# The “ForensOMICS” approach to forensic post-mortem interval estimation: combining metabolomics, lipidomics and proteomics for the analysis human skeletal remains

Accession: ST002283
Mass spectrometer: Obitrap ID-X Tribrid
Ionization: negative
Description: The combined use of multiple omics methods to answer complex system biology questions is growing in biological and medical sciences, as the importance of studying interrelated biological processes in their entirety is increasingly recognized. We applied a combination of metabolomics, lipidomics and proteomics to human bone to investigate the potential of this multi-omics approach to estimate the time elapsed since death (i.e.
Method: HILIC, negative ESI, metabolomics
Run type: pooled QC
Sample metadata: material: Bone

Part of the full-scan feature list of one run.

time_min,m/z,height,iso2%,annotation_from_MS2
10.17,748.604,3.7e5,13,C43H83NNaO7-
10.17,664.622,3.2e5,16,
10.17,670.589,1.5e6,34,
10.17,697.607,3.6e5,11,
10.27,897.692,2.8e5,43,
10.31,907.720,6.8e5,-,
10.34,925.709,3.7e5,-,
10.37,949.724,9.3e5,52,
10.37,923.708,8.7e5,-,
10.38,933.736,4.2e6,21,
10.38,805.620,4.0e6,27,
10.38,763.574,3.2e6,24,
10.38,835.612,1.5e6,35,
10.38,720.649,7.8e5,13,
10.38,405.266,5.6e5,-,
10.38,833.652,3.0e5,20,
10.38,791.605,2.7e5,24,
10.39,959.752,6.0e6,24,
10.39,954.649,2.7e5,56,
10.40,756.669,5.4e5,13,C45H90NO7-
10.42,678.638,1.9e6,11,
10.43,694.633,2.9e7,13,C43H84NO5-
10.43,762.620,1.0e6,12,C44H85NNaO7-
10.43,808.619,4.7e5,18,
10.44,684.605,2.6e6,37,
10.44,711.623,6.1e5,15,
10.57,831.561,3.3e5,31,
10.59,708.649,7.3e5,13,C43H85NO3 [M+HCOO]-
10.62,696.648,7.6e5,13,C43H86NO5-
10.66,935.751,1.4e6,22,
10.66,925.723,4.3e5,46,
10.73,951.738,4.4e5,58,
10.76,961.767,1.5e6,25,
10.82,845.756,3.2e5,-,
10.95,722.664,5.0e5,17,C44H87NO3 [M+HCOO]-
11.27,367.242,5.1e5,-,
11.30,795.592,7.6e5,56,
11.31,873.607,4.6e5,28,
11.75,867.631,3.9e5,62,
11.96,405.266,5.6e5,-,
12.26,867.631,3.6e5,-,
12.43,405.266,6.3e5,2,
12.69,877.659,3.2e6,36,
12.70,867.631,5.2e5,60,
12.70,909.677,2.6e5,70,
12.72,367.242,5.5e5,33,
13.01,867.631,2.7e5,67,
13.20,919.706,2.0e6,41,
13.20,909.677,3.4e5,-,
13.58,909.677,3.4e5,-,
13.61,910.680,2.5e5,-,
13.92,987.786,3.8e5,-,
14.00,988.789,3.0e5,-,
14.09,977.757,2.5e5,-,
